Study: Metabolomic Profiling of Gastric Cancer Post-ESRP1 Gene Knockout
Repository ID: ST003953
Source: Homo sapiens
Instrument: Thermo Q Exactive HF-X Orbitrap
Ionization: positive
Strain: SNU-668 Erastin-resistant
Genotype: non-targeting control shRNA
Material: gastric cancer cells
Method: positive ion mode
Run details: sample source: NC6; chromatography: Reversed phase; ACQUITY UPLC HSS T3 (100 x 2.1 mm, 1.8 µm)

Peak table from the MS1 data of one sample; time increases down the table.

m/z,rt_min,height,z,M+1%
322.248,3.53,8.0e6,1,21
378.214,3.53,2.6e6,1,27
202.131,3.53,2.1e6,2,30
476.305,3.53,1.6e6,1,19
100.025,3.54,9.9e6,-,-
95.049,3.54,9.5e5,-,-
83.086,3.54,5.2e6,-,-
400.201,3.54,1.5e6,-,-
190.623,3.54,8.5e5,-,-
111.117,3.55,2.4e6,-,-
94.065,3.55,1.0e6,-,-
102.092,3.56,1.1e7,-,-
540.777,3.57,7.8e5,-,-
83.536,3.57,8.2e6,-,-
95.044,3.58,6.8e6,-,-
214.062,3.58,3.6e6,1,12
84.095,3.58,2.2e6,-,-
74.033,3.58,1.9e6,-,-
89.507,3.59,9.7e5,-,-
245.185,3.59,9.4e5,-,-
335.105,3.61,1.2e7,1,17
88.076,3.62,6.3e6,-,-
84.067,3.63,2.1e6,-,-
104.062,3.63,8.7e5,-,-
639.855,3.64,9.1e5,2,71
385.243,3.64,7.2e5,-,-
170.063,3.65,9.4e5,-,-
94.065,3.66,9.9e5,-,-
102.092,3.68,1.1e7,-,-
520.332,3.68,1.4e6,-,-
88.112,3.68,5.1e6,-,-
84.095,3.68,2.2e6,-,-
84.068,3.68,1.3e6,-,-
243.133,3.68,9.8e5,-,-
100.025,3.70,1.0e7,-,-
84.078,3.71,2.1e6,-,-
506.582,3.71,1.5e6,3,78
437.863,3.71,1.0e6,3,74
74.033,3.72,2.2e6,-,-
88.076,3.72,6.6e6,-,-
130.017,3.73,4.6e6,-,-
95.049,3.73,1.1e6,-,-
95.044,3.74,7.4e6,-,-
783.626,3.74,2.3e6,-,-
1037.512,3.74,8.3e5,-,-
103.112,3.75,7.9e6,-,-
102.092,3.75,1.2e7,-,-
626.902,3.75,9.1e5,-,-
777.884,3.76,1.2e7,2,57
1036.843,3.76,1.9e6,1,25
783.877,3.76,1.5e6,-,-
777.633,3.77,8.7e6,2,126
783.126,3.77,1.5e6,1,64
1037.178,3.77,1.4e6,-,-
467.322,3.77,1.3e6,-,-
114.074,3.78,9.8e6,-,-
103.112,3.78,8.3e6,-,-
778.636,3.78,3.3e6,-,-
778.886,3.78,1.5e6,-,-
627.302,3.78,1.1e6,-,-
281.095,3.78,7.3e5,-,-
88.112,3.79,5.4e6,-,-
82.014,3.79,8.7e6,-,-
83.536,3.79,7.6e6,-,-
783.376,3.79,2.6e6,-,-
74.033,3.79,2.2e6,-,-
627.102,3.79,1.4e6,-,-
626.701,3.79,7.4e5,-,-
111.117,3.80,2.3e6,-,-
145.034,3.80,1.8e6,-,-
170.063,3.80,9.4e5,-,-
136.076,3.80,8.1e5,-,-
95.044,3.81,7.7e6,-,-
132.102,3.82,8.7e6,-,-
88.076,3.83,6.1e6,-,-
564.358,3.83,1.3e6,-,-
85.102,3.84,2.0e6,-,-
102.092,3.85,9.8e6,-,-
84.067,3.85,2.1e6,-,-
495.422,3.85,8.9e5,-,-
100.025,3.86,1.0e7,-,-
86.097,3.86,3.1e6,-,-
758.971,3.86,2.3e6,-,-
494.921,3.86,8.4e5,-,-
88.076,3.86,6.8e6,1,6
81.070,3.86,3.3e6,-,-
177.091,3.86,1.4e6,-,-
74.033,3.87,2.3e6,-,-
88.112,3.88,5.7e6,-,-
84.095,3.88,2.1e6,-,-
495.256,3.88,1.2e6,-,-
948.463,3.90,1.9e6,-,-
695.038,3.90,9.6e5,3,144
593.905,3.91,3.1e6,-,-
759.171,3.91,1.6e6,-,-
102.092,3.92,9.4e6,-,-
132.102,3.92,8.5e6,-,-
74.033,3.92,2.2e6,-,-
758.771,3.92,1.8e6,-,-
742.130,3.92,1.8e6,-,-
948.214,3.92,1.5e6,-,-
763.364,3.92,8.4e5,-,-
763.764,3.92,8.2e5,-,-
758.571,3.93,1.1e6,1,77
593.705,3.93,2.3e6,-,-
948.963,3.94,1.0e6,-,-
608.383,3.94,9.6e5,-,-
84.095,3.95,2.1e6,-,-
84.078,3.95,1.9e6,-,-
759.372,3.95,1.5e6,-,-
118.035,3.95,1.4e6,-,-
198.127,3.95,1.2e6,-,-
948.714,3.96,1.2e6,-,-
763.564,3.96,8.4e5,-,-
102.092,3.97,1.2e7,-,-
947.962,3.97,8.0e5,-,-
103.112,3.97,8.5e6,-,-
281.195,3.97,1.4e6,-,-
637.814,3.98,7.5e5,-,-
102.092,4.00,1.0e7,-,-
260.185,4.01,8.9e6,1,15
742.630,4.01,1.0e6,-,-
741.880,4.01,1.5e6,-,-
104.062,4.01,7.5e5,-,-
172.133,4.03,1.7e6,-,-
495.088,4.03,1.4e6,-,-
594.106,4.04,2.8e6,-,-
84.067,4.04,2.2e6,-,-
170.117,4.04,1.8e6,-,-
188.128,4.04,1.0e6,-,-
495.255,4.05,1.1e6,3,48
94.065,4.05,1.0e6,-,-
652.409,4.06,8.0e5,-,-
88.076,4.07,6.8e6,-,-
74.033,4.07,2.5e6,-,-
742.381,4.07,1.5e6,-,-
95.044,4.08,9.2e6,-,-
102.092,4.08,1.1e7,-,-
289.157,4.08,1.4e6,-,-
114.073,4.09,1.0e7,-,-
494.921,4.09,1.3e6,-,-
594.506,4.09,9.9e5,-,-
279.170,4.10,1.4e6,-,-
227.677,4.10,7.3e5,-,-
475.324,4.11,1.2e7,1,29
103.112,4.11,8.1e6,-,-
498.400,4.11,4.1e6,1,30
435.332,4.11,2.1e6,1,27
470.369,4.11,1.8e6,1,41
238.160,4.11,5.6e6,2,36
491.298,4.11,1.8e6,-,-
511.288,4.12,2.9e6,1,36
95.049,4.12,1.1e6,-,-
538.307,4.12,1.0e6,1,46
792.411,4.12,7.9e5,-,-
74.033,4.13,2.6e6,-,-
594.306,4.13,1.8e6,-,-
95.546,4.13,1.3e6,-,-
114.073,4.14,9.0e6,-,-
88.076,4.14,6.5e6,-,-
495.423,4.14,7.2e5,-,-
777.883,4.15,7.6e5,-,-
94.065,4.16,8.6e5,-,-
357.235,4.17,8.6e5,-,-
325.221,4.18,1.1e6,-,-
347.203,4.19,2.0e6,1,17
74.033,4.20,2.8e6,-,-
94.065,4.20,1.1e6,-,-
389.534,4.20,9.4e5,-,-
572.813,4.21,2.5e6,2,72
583.799,4.21,8.4e5,-,-
137.046,4.22,7.9e6,-,-
710.219,4.22,1.4e6,-,-
323.217,4.22,7.8e5,-,-
360.212,4.23,1.8e6,-,-
201.123,4.23,7.3e5,-,-
125.038,4.24,3.4e6,-,-
102.092,4.26,1.1e7,-,-
791.910,4.26,1.5e6,2,72
114.073,4.26,9.2e6,-,-
74.033,4.26,2.4e6,-,-
104.061,4.26,1.4e6,-,-
379.248,4.26,7.7e5,-,-
370.735,4.26,7.1e5,-,-
828.424,4.27,1.3e6,-,-
709.791,4.27,1.2e6,-,-
89.507,4.27,8.4e5,-,-
828.589,4.28,9.1e5,-,-
621.443,4.28,8.9e5,-,-
993.506,4.28,8.3e5,-,-
592.932,4.28,7.4e5,-,-
170.037,4.28,7.2e5,-,-
102.092,4.29,1.2e7,-,-
621.317,4.29,1.7e6,-,-
828.257,4.29,1.3e6,-,-
709.933,4.29,1.6e6,-,-
593.058,4.29,9.5e5,-,-
114.073,4.30,9.6e6,-,-
792.577,4.30,8.3e5,-,-
88.076,4.31,6.7e6,-,-
